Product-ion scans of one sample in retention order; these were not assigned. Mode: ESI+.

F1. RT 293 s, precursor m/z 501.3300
n;ProductMz;int %
1;81.0704;53
2;93.0703;67
3;95.0860;72
4;105.0703;53
5;107.0858;100
6;109.1015;76
7;119.0872;54
8;121.1013;73
9;123.1170;36
10;133.1012;85
11;135.1185;71
12;144.0657;40
13;145.1011;36
14;147.1167;47
15;149.0981;51
16;151.1119;39
17;159.1169;50
18;161.1325;39
19;173.1325;59
20;187.1119;41
21;187.1506;41
22;257.1939;48
23;269.1899;42
24;297.1895;37
25;315.1952;39
26;465.3011;42
27;483.3130;46
28;501.3253;97

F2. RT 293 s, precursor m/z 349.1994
n;ProductMz;int %
1;81.0705;37
2;93.0704;29
3;95.0860;51
4;105.0714;30
5;107.0858;55
6;109.1015;49
7;119.0857;34
8;121.1013;38
9;133.1013;43
10;147.1168;35
11;159.1169;33
12;167.1066;28
13;171.1167;38
14;173.1324;38
15;197.1326;27
16;199.1482;31
17;217.1581;33
18;257.1899;83
19;267.1742;37
20;269.1900;45
21;285.1842;100
22;286.1886;36
23;287.1997;72
24;297.1899;29
25;303.1953;73
26;315.1956;39
27;331.1900;97
28;333.2057;58

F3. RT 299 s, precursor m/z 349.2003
n;ProductMz;int %
1;93.0713;26
2;95.0859;37
3;107.0859;51
4;109.1015;41
5;119.0871;27
6;121.1013;37
7;133.1012;35
8;145.1031;27
9;147.1187;27
10;149.0962;27
11;159.1168;32
12;167.1065;38
13;171.1168;44
14;173.1323;27
15;199.1485;28
16;215.1464;29
17;217.1231;26
18;217.1620;42
19;257.1895;100
20;267.1785;25
21;269.1893;47
22;285.1845;96
23;287.2050;61
24;303.1952;61
25;315.1952;34
26;331.1901;86
27;333.2065;52
28;349.2050;93

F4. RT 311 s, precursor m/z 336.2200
n;ProductMz;int %
1;89.0602;14
2;133.0854;5
3;147.0803;9
4;203.1429;100
5;204.1462;17
6;273.1847;45
7;274.1879;12
8;336.2185;6

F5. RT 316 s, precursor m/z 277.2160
n;ProductMz;int %
1;79.0548;54
2;81.0704;90
3;83.0861;21
4;91.0546;27
5;93.0703;100
6;95.0496;22
7;95.0859;81
8;99.0808;35
9;105.0702;32
10;107.0858;76
11;109.0650;28
12;109.1014;43
13;119.0857;33
14;121.1013;93
15;123.0805;44
16;125.0962;21
17;133.1012;35
18;135.1168;88
19;147.1167;26
20;149.0232;42
21;149.1324;36
22;151.1117;38
23;161.1323;30
24;167.1064;24
25;179.1429;79
26;213.1636;21
27;231.1741;54
28;235.1690;26

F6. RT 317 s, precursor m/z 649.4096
n;ProductMz;int %
1;95.0871;25
2;107.0872;33
3;109.1029;32
4;121.1031;29
5;131.0874;25
6;133.1031;40
7;147.0826;26
8;147.1189;24
9;149.0983;30
10;171.1195;30
11;173.1352;36
12;187.1147;37
13;211.1517;34
14;251.1795;34
15;253.1995;57
16;255.2149;39
17;269.1947;67
18;271.2053;53
19;287.2002;32
20;297.1904;35
21;299.2058;59
22;301.2216;49
23;315.2014;98
24;316.1983;26
25;317.2105;100
26;331.1965;50
27;333.2054;33
28;649.4001;25

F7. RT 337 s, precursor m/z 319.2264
n;ProductMz;int %
1;81.0704;23
2;93.0703;23
3;95.0859;27
4;107.0858;32
5;109.1014;49
6;121.1013;26
7;123.1169;38
8;133.1011;29
9;135.1168;19
10;145.1010;18
11;147.1168;35
12;149.0960;21
13;151.1117;27
14;159.1167;25
15;161.1325;18
16;167.1065;19
17;171.1166;22
18;173.1324;34
19;193.1224;22
20;199.1483;22
21;255.2104;66
22;257.1897;40
23;272.2083;19
24;273.2208;100
25;274.2240;27
26;275.2010;35
27;301.2152;58
28;319.2299;93

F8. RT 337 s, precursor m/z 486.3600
n;ProductMz;int %
1;81.0714;21
2;93.0716;30
3;95.0872;28
4;105.0717;12
5;107.0874;32
6;109.1031;33
7;119.0874;11
8;121.1032;20
9;123.1189;19
10;133.1033;34
11;135.1190;54
12;147.1192;16
13;149.0986;16
14;151.1142;12
15;159.1196;23
16;173.1357;24
17;197.1364;12
18;201.1678;11
19;211.1522;40
20;253.2003;100
21;254.2039;24
22;255.2160;13
23;271.2115;16
24;299.2074;89
25;300.2109;21
26;301.2222;14
27;317.2181;14
28;451.3316;11

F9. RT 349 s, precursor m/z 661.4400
n;ProductMz;int %
1;81.0703;11
2;93.0702;15
3;95.0859;19
4;107.0857;11
5;109.1012;15
6;121.1011;12
7;123.1178;8
8;133.1010;14
9;135.1174;13
10;145.1020;7
11;147.1177;9
12;159.1168;10
13;171.0135;16
14;173.1326;15
15;187.1113;13
16;253.1942;13
17;269.1916;7
18;271.2082;7
19;285.1867;8
20;299.2021;7
21;301.2174;8
22;315.1980;9
23;329.2135;6
24;343.2279;9
25;357.2053;9
26;359.2218;6
27;495.2691;8
28;661.4435;100

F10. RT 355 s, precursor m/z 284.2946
n;ProductMz;int %
1;81.0713;61
2;89.0611;69
3;95.0870;88
4;105.0713;48
5;107.0869;51
6;109.1025;67
7;121.1029;52
8;131.0867;25
9;133.0869;25
10;133.1028;100
11;145.1032;56
12;147.1185;25
13;159.1188;62
14;169.1034;51
15;173.1347;53
16;183.1192;49
17;186.2236;25
18;197.1352;70
19;199.1500;28
20;211.1500;25
21;225.1669;43
22;239.1826;61
23;243.1766;26
24;257.1923;25
25;257.2284;26
26;261.8955;28
27;267.1799;64
28;267.2149;81

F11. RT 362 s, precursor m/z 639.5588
n;ProductMz;int %
1;81.0706;4
2;83.0861;4
3;95.0859;5
4;109.1014;5
5;133.1027;5
6;135.1169;4
7;153.0032;14
8;155.0189;16
9;171.0138;100
10;172.0165;11
11;288.1779;5
12;289.1803;5
13;339.1922;11
14;407.3000;16
15;408.3026;5
16;639.5547;12

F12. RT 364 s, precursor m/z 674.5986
n;ProductMz;int %
1;83.0860;4
2;97.1026;4
3;98.9846;5
4;153.0053;10
5;155.0189;11
6;171.0138;100
7;172.0163;11
8;226.8996;21
9;357.2041;10
10;407.3001;24
11;408.3022;8
12;639.5562;21
13;640.5588;12

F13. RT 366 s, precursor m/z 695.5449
n;ProductMz;int %
1;79.0556;1
2;81.0711;4
3;83.0864;2
4;89.0609;2
5;93.0711;2
6;95.0870;6
7;107.0868;2
8;109.1025;5
9;119.0870;2
10;121.1027;3
11;123.1180;2
12;133.0869;1
13;133.1034;5
14;135.1187;4
15;145.1022;2
16;147.1189;2
17;149.0978;1
18;163.1494;2
19;171.0159;4
20;173.1336;2
21;229.0038;1
22;299.2053;2
23;315.1618;4
24;315.1985;1
25;317.2129;1
26;329.2148;1
27;677.5249;2
28;695.5444;100

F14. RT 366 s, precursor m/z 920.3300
n;ProductMz;int %
1;91.0578;100
2;105.0734;8
3;161.1355;22
4;167.0553;26
5;223.0633;20
6;225.0426;23
7;227.0219;15
8;239.0984;6
9;268.9776;11
10;283.0301;23
11;285.0142;41
12;285.0499;11
13;286.0146;9
14;293.1413;16
15;299.0612;51
16;300.0617;11
17;303.0203;7
18;355.0694;57
19;356.0698;18
20;359.0278;44
21;360.0281;12
22;369.1395;11
23;371.1011;18
24;373.0882;8
25;425.1472;29
26;426.1482;9
27;429.0886;13
28;441.1790;7

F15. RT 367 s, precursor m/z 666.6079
n;ProductMz;int %
1;153.0053;10
2;155.0189;21
3;171.0138;100
4;172.0163;11
5;391.3056;16
6;392.3069;6
7;643.5862;13
8;644.5891;9

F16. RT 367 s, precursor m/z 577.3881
n;ProductMz;int %
1;81.0712;17
2;89.0608;9
3;95.0870;27
4;109.1025;16
5;119.0866;9
6;121.1028;17
7;135.1180;16
8;240.9832;74
9;241.9861;17
10;254.9668;100
11;255.0026;70
12;255.9675;24
13;256.9783;32
14;258.9961;11
15;268.9781;44
16;270.9979;21
17;272.9760;23
18;274.9928;23
19;325.0771;80
20;326.0784;33
21;339.0594;12
22;339.0990;34
23;341.1087;9
24;409.1695;41
25;410.1798;21
26;411.1920;21
27;493.2748;29
28;495.2856;18

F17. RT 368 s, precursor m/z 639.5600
n;ProductMz;int %
1;153.0054;15
2;155.0189;15
3;171.0138;100
4;172.0164;11
5;173.0135;4
6;407.3001;18
7;408.3034;7
8;639.5563;14

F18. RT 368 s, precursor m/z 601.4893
n;ProductMz;int %
1;173.1324;5
2;197.0115;16
3;198.9910;12
4;213.0063;31
5;214.0066;5
6;214.9855;43
7;215.9855;8
8;229.0012;100
9;230.0014;18
10;230.9802;9
11;230.9991;4
12;232.9960;22
13;247.0117;33
14;248.0116;6
15;248.9891;8
16;267.0898;9
17;281.1054;9
18;283.0831;7
19;297.0995;5
20;601.4871;52

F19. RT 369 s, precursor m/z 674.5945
n;ProductMz;int %
1;83.0861;5
2;95.0860;5
3;97.1016;5
4;153.0053;10
5;155.0189;14
6;171.0138;100
7;172.0164;12
8;338.3412;9
9;405.2847;4
10;407.3008;27
11;408.3024;8
12;639.5555;25
13;640.5588;18

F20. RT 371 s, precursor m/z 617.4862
n;ProductMz;int %
1;81.0712;5
2;83.0870;4
3;95.0869;7
4;107.0869;5
5;109.1027;6
6;133.1030;5
7;135.1186;5
8;147.1185;4
9;197.0116;14
10;213.0063;29
11;214.0071;8
12;214.9886;10
13;215.0075;5
14;228.9801;6
15;229.0013;100
16;230.0015;21
17;231.0021;14
18;233.0003;6
19;247.0117;36
20;248.0124;8
21;249.0137;5
22;253.1994;5
23;281.1056;19
24;282.1058;8
25;297.1007;12
26;298.1056;4
27;447.3544;4
28;449.3005;6

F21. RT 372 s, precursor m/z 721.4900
n;ProductMz;int %
1;75.0274;7
2;77.0424;14
3;79.0223;5
4;81.0712;4
5;83.0863;8
6;91.0579;62
7;93.0372;13
8;105.0734;26
9;119.0898;7
10;129.1109;6
11;133.1044;20
12;147.1199;100
13;148.1230;10
14;161.1352;8
15;165.1327;4
16;217.1980;28
17;218.2030;4
18;231.2174;12
19;721.4929;10

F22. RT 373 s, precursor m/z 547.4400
n;ProductMz;int %
1;81.0712;13
2;83.0868;4
3;89.0066;9
4;89.0610;5
5;93.0710;5
6;95.0870;15
7;97.1023;4
8;107.0868;5
9;109.1022;6
10;111.1183;10
11;115.0221;5
12;121.1026;11
13;123.1181;5
14;125.0974;5
15;135.1180;6
16;143.0160;24
17;147.1190;5
18;161.1336;4
19;209.0479;100
20;210.0516;12
21;211.0473;4
22;293.1459;16
23;329.2188;6
24;547.4343;20

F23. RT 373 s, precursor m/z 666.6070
n;ProductMz;int %
1;153.0054;11
2;155.0189;20
3;171.0138;100
4;172.0164;12
5;391.3055;19
6;392.3074;7
7;407.3010;5
8;643.5869;13
9;644.5891;9

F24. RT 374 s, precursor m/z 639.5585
n;ProductMz;int %
1;153.0033;13
2;155.0190;16
3;171.0139;100
4;172.0135;10
5;407.3007;17
6;408.3025;6
7;639.5578;15

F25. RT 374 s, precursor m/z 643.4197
n;ProductMz;int %
1;89.0603;5
2;95.0870;5
3;98.9846;66
4;171.0164;14
5;194.9276;100
6;214.9889;5
7;224.1170;12
8;229.0013;11
9;447.3548;4
10;601.4879;5
11;602.4897;7

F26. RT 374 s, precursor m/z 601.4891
n;ProductMz;int %
1;107.0856;5
2;197.0115;16
3;198.9910;10
4;213.0064;28
5;214.0069;5
6;214.9856;38
7;215.9850;6
8;229.0013;100
9;230.0015;17
10;230.9800;8
11;230.9993;5
12;232.9961;24
13;247.0118;30
14;248.0119;6
15;248.9910;8
16;255.2100;6
17;267.0894;9
18;281.1052;8
19;283.0829;7
20;299.0799;5
21;301.2159;12
22;601.4870;54

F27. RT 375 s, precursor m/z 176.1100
n;ProductMz;int %
1;82.0539;29
2;83.0616;5
3;87.0451;4
4;88.0221;40
5;93.0712;4
6;94.0535;5
7;94.0661;6
8;95.0619;16
9;95.0866;6
10;119.0501;6
11;121.1027;17
12;131.0871;5
13;134.0730;47
14;135.0792;100
15;136.0884;8
16;137.0829;5
17;153.0909;7
18;159.1188;4
19;161.0838;5
20;171.0030;5
21;171.0168;20
22;176.1080;82

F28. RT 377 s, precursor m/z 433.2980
n;ProductMz;int %
1;89.0607;4
2;93.0709;4
3;95.0870;9
4;98.9845;100
5;109.1024;7
6;133.0871;4
7;149.0244;5
8;173.0115;5
9;197.0142;12
10;198.9929;7
11;213.0099;19
12;214.9855;26
13;229.0011;65
14;230.0049;11
15;230.9829;8
16;233.0000;11
17;247.0120;18
18;267.0943;10
19;281.1056;13
20;283.0874;5
21;297.1036;7
22;299.0814;6
23;433.2996;32

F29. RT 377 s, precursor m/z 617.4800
n;ProductMz;int %
1;95.0870;6
2;197.0144;14
3;213.0062;27
4;214.0065;6
5;214.9887;11
6;228.9798;5
7;229.0012;100
8;230.0013;19
9;231.0021;12
10;232.9999;5
11;247.0118;30
12;248.0119;9
13;281.1052;16
14;282.1057;6
15;297.0999;11
16;447.3546;5
17;449.2930;8

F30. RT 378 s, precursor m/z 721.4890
n;ProductMz;int %
1;75.0274;8
2;77.0430;12
3;83.0869;7
4;91.0579;54
5;93.0370;16
6;95.0870;5
7;105.0734;20
8;119.0898;7
9;129.1110;6
10;133.1044;18
11;147.1199;100
12;148.1238;9
13;161.1372;8
14;165.1306;10
15;171.0161;5
16;217.1981;34
17;231.2137;16
18;721.4815;10

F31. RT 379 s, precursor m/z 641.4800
n;ProductMz;int %
1;81.0712;5
2;83.0863;7
3;95.0869;6
4;97.1025;4
5;109.1026;6
6;153.0055;12
7;154.0053;4
8;155.0020;4
9;155.0191;16
10;157.0177;4
11;171.0139;100
12;172.0165;24
13;173.0134;24
14;197.0144;6
15;213.0070;11
16;214.9890;10
17;229.0013;31
18;232.9998;8
19;247.0120;11
20;389.2975;6
21;390.2994;5
22;407.3008;9
23;408.3015;11
24;409.3021;7
25;447.3548;4
26;601.4852;29
27;602.4863;11
28;641.4779;58

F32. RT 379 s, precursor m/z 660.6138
n;ProductMz;int %
1;95.0870;4
2;153.0033;14
3;155.0210;20
4;171.0138;100
5;172.0165;10
6;173.0129;7
7;391.3049;16
8;392.3079;7
9;643.5878;30
10;644.5905;20
11;645.6004;5

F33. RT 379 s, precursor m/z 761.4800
n;ProductMz;int %
1;81.0711;3
2;93.0709;2
3;95.0866;4
4;100.1131;5
5;107.0865;3
6;109.1023;2
7;119.0870;2
8;121.1025;3
9;123.1185;2
10;135.1174;2
11;149.1350;2
12;171.0156;8
13;201.1653;2
14;225.0470;10
15;226.0468;3
16;227.0250;6
17;252.9736;2
18;254.9662;2
19;255.0031;7
20;259.1694;2
21;268.9829;4
22;270.9962;2
23;299.0662;3
24;323.2446;3
25;509.3342;2
26;636.5331;2
27;723.3821;2
28;761.4793;100

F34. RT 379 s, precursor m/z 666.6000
n;ProductMz;int %
1;153.0032;11
2;155.0189;22
3;171.0138;100
4;172.0164;10
5;391.3056;13
6;392.3073;4
7;643.5864;9
8;644.5892;6

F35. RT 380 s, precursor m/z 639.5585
n;ProductMz;int %
1;153.0032;14
2;155.0188;15
3;171.0138;100
4;172.0135;11
5;407.3004;18
6;408.3027;5
7;639.5576;14

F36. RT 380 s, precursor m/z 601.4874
n;ProductMz;int %
1;197.0115;17
2;198.9908;10
3;213.0064;30
4;214.0067;5
5;214.9856;44
6;215.9852;7
7;229.0013;100
8;230.0016;17
9;230.9800;9
10;230.9993;5
11;232.9962;21
12;233.9962;4
13;247.0117;31
14;248.0121;6
15;248.9896;9
16;267.0896;8
17;281.1046;10
18;283.0832;7
19;297.1005;6
20;299.0780;5
21;447.3464;5
22;601.4865;66

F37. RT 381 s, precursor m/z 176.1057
n;ProductMz;int %
1;82.0531;38
2;88.0221;42
3;93.0462;6
4;94.0537;9
5;95.0618;22
6;107.0617;4
7;108.0694;4
8;119.0502;6
9;121.1026;8
10;134.0714;58
11;135.0791;100
12;136.0880;20
13;153.9387;6
14;155.0208;5
15;161.0844;6
16;171.0158;8
17;176.1057;78

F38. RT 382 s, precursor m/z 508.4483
n;ProductMz;int %
1;75.1003;14
2;76.0763;16
3;81.0710;4
4;83.0866;7
5;95.0869;8
6;98.9846;100
7;109.1023;4
8;381.3341;7

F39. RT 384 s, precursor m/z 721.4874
n;ProductMz;int %
1;75.0273;9
2;77.0423;15
3;79.0223;7
4;83.0863;9
5;91.0579;61
6;93.0371;15
7;105.0734;27
8;119.0901;7
9;129.1109;9
10;133.1043;22
11;147.1198;100
12;148.1226;8
13;161.1377;9
14;165.1306;11
15;171.0159;8
16;217.1980;33
17;229.0039;5
18;231.2135;13
19;447.3557;7

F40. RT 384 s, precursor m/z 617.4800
n;ProductMz;int %
1;197.0119;15
2;213.0061;29
3;214.0098;5
4;214.9860;11
5;228.9801;6
6;229.0012;100
7;230.0013;23
8;231.0019;12
9;231.0205;5
10;233.0000;7
11;247.0117;38
12;248.0163;9
13;249.0132;5
14;281.1052;17
15;282.1118;8
16;297.0999;11
17;449.2940;8
18;617.4799;7

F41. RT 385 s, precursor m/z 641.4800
n;ProductMz;int %
1;81.0712;5
2;83.0869;4
3;153.0034;13
4;155.0191;17
5;156.0216;4
6;171.0138;100
7;172.0163;28
8;173.0134;25
9;197.0143;6
10;211.0970;5
11;213.0066;10
12;214.9891;16
13;229.0051;30
14;230.0057;4
15;232.9996;5
16;247.0122;11
17;389.2908;8
18;390.2988;6
19;407.3004;9
20;408.3019;9
21;409.3079;5
22;601.4860;30
23;602.4921;9
24;641.4764;81

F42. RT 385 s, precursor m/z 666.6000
n;ProductMz;int %
1;153.0032;10
2;155.0188;19
3;171.0138;100
4;172.0163;11
5;391.3053;17
6;392.3072;5
7;643.5868;13
8;644.5889;8

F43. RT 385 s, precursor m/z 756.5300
n;ProductMz;int %
1;91.0587;10
2;95.0867;4
3;147.1200;6
4;167.0566;5
5;171.0161;11
6;197.0139;8
7;213.0063;15
8;214.9852;16
9;225.0459;12
10;227.0252;7
11;229.0013;47
12;230.0037;7
13;233.0003;8
14;247.0123;15
15;254.9654;7
16;267.0943;12
17;268.9831;8
18;281.1062;16
19;297.1049;11
20;299.0666;15
21;307.2112;20
22;359.0326;4
23;433.2980;100
24;434.3009;40
25;435.3063;8

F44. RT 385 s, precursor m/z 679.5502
n;ProductMz;int %
1;171.0159;1
2;254.9670;1
3;258.9600;1
4;327.0817;1
5;383.1454;1
6;439.2013;3
7;493.2539;1
8;495.2649;5
9;496.2756;1
10;549.3177;1
11;550.3191;1
12;551.3255;2
13;607.3873;2
14;661.4437;1
15;662.4537;1
16;663.4666;2
17;679.5481;100

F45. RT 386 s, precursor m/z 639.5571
n;ProductMz;int %
1;153.0032;15
2;155.0189;17
3;171.0138;100
4;172.0135;11
5;407.3005;16
6;408.3021;6
7;639.5573;14

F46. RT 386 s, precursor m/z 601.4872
n;ProductMz;int %
1;197.0116;17
2;198.9907;11
3;213.0064;33
4;214.0063;6
5;214.9856;40
6;215.9855;7
7;229.0012;100
8;230.0014;18
9;230.9800;8
10;230.9994;4
11;232.9960;24
12;233.9959;5
13;247.0117;36
14;248.0117;7
15;248.9897;9
16;267.0898;10
17;281.1052;11
18;283.0836;7
19;297.1003;6
20;299.0789;5
21;447.3460;4
22;601.4859;48

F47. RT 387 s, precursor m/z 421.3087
n;ProductMz;int %
1;81.0710;2
2;85.1020;1
3;89.0611;2
4;95.0868;2
5;109.1021;1
6;127.1133;2
7;133.0872;1
8;149.0255;2
9;171.1401;3
10;172.1439;1
11;174.9928;1
12;309.1847;4
13;341.2743;1
14;359.2141;1
15;359.2902;2
16;365.2468;16
17;366.2506;5
18;377.2327;1
19;382.4103;1
20;421.3092;100

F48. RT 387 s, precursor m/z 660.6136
n;ProductMz;int %
1;153.0034;15
2;155.0189;20
3;171.0137;100
4;172.0166;12
5;173.0130;5
6;391.3054;22
7;392.3150;4
8;407.3018;5
9;643.5858;30
10;644.5881;19
11;645.6022;5

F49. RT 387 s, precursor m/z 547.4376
n;ProductMz;int %
1;81.0711;5
2;83.0869;5
3;89.0607;11
4;95.0869;13
5;97.1023;6
6;107.0863;5
7;109.1026;6
8;123.1182;5
9;159.1185;5
10;209.0480;100
11;210.0518;17
12;293.1472;23
13;461.3376;13

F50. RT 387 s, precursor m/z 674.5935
n;ProductMz;int %
1;153.0054;11
2;155.0189;14
3;171.0137;100
4;172.0163;10
5;405.2838;5
6;407.3005;33
7;408.3028;10
8;639.5555;32
9;640.5587;21

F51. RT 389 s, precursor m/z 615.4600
n;ProductMz;int %
1;83.0869;4
2;89.0611;4
3;197.0117;14
4;213.0063;29
5;214.9861;12
6;229.0011;100
7;230.0049;11
8;233.0002;7
9;247.0115;30
10;248.0163;4
11;281.1051;17
12;297.1004;12
13;449.2922;8
14;557.1738;5
15;599.4329;6
16;600.4514;4

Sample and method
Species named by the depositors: Homo sapiens
Mass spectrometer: Q Exactive
Preparation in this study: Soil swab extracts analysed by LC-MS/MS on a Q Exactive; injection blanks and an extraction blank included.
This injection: material: soil beneath corpse left hip; treatment: corpse decomposition; setting: pine forest; health: pre rupture; time: 0 days since placement
Title: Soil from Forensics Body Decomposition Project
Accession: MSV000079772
